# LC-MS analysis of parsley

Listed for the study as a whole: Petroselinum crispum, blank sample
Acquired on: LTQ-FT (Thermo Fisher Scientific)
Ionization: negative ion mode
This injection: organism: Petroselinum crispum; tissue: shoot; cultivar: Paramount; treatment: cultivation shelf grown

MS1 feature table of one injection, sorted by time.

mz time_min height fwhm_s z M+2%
557.1293 59.21 1.2e6 33 1 7
513.1395 59.21 3.2e5 33 1 7
327.2175 59.30 2.0e5 24 1 -
1115.2660 59.76 1.9e5 67 1 25
643.2757 60.22 3.1e6 21 1 9
807.4005 60.56 1.9e5 15 1 -
405.2125 60.56 1.9e5 21 1 4
855.3849 61.36 2.1e5 21 1 14
329.2328 61.81 3.3e5 44 1 3
693.3324 65.05 8.1e5 16 1 9
721.3631 71.56 1.9e6 19 1 10
675.3590 71.56 1.9e5 19 1 11
531.2801 72.74 3.3e6 22 1 6
548.2708 72.74 2.2e5 22 1 6
737.3526 72.91 2.2e5 17 1 13
721.3630 72.97 4.6e5 21 1 10
251.0710 73.08 3.9e6 29 1 2
503.1490 73.08 1.3e6 24 1 7
531.2801 73.90 2.5e5 21 1 6
474.2619 74.96 1.8e5 21 1 -
727.2375 75.47 8.5e5 24 1 12
723.3788 75.86 5.8e5 22 1 10
723.3791 77.29 1.8e5 23 1 11
533.2960 77.37 5.0e5 22 1 6
562.3144 78.18 2.5e5 25 1 5
476.2774 78.53 7.3e5 25 1 5
699.3790 78.97 1.6e6 27 1 10
476.2775 79.89 9.7e5 27 1 5
559.3118 80.52 6.5e5 23 1 7
699.3790 80.85 4.6e5 21 1 9
709.2277 81.84 1.8e5 21 1 13
431.2433 82.47 1.4e6 30 1 5
863.4925 82.47 1.8e5 22 1 17
564.3296 82.88 8.2e5 31 1 6
431.2434 83.29 3.3e5 28 - -
452.2775 84.25 7.8e5 32 1 4
564.3296 84.64 1.4e6 32 1 6
561.3277 85.60 2.1e5 22 1 7
295.2276 87.62 1.7e5 36 1 2
685.3791 88.60 2.1e5 25 1 11
540.3299 93.31 5.3e5 75 1 6
513.3065 93.89 3.3e5 22 1 6
679.4054 94.46 3.6e5 38 1 10
725.4112 94.53 4.3e5 43 1 11
737.4105 95.25 2.6e5 22 1 11
919.5192 98.87 4.4e5 34 1 21
544.9662 100.43 3.7e5 35 1 -
271.2278 100.63 2.0e5 17 1 -
807.4893 101.26 3.6e5 18 1 15
807.4892 101.91 2.9e5 20 1 13
491.3222 101.96 2.3e5 15 1 -
481.2937 101.96 1.8e5 15 1 31
563.3227 102.10 1.8e5 19 1 -
847.4991 102.37 1.8e5 40 1 25
605.2397 102.46 1.8e5 21 1 -
453.2710 102.55 1.7e5 233 1 10
953.5474 104.36 2.1e6 25 1 18
970.5378 104.36 2.2e5 25 1 16
943.5195 104.44 2.5e5 32 1 51
605.1502 105.19 5.1e5 22 1 -
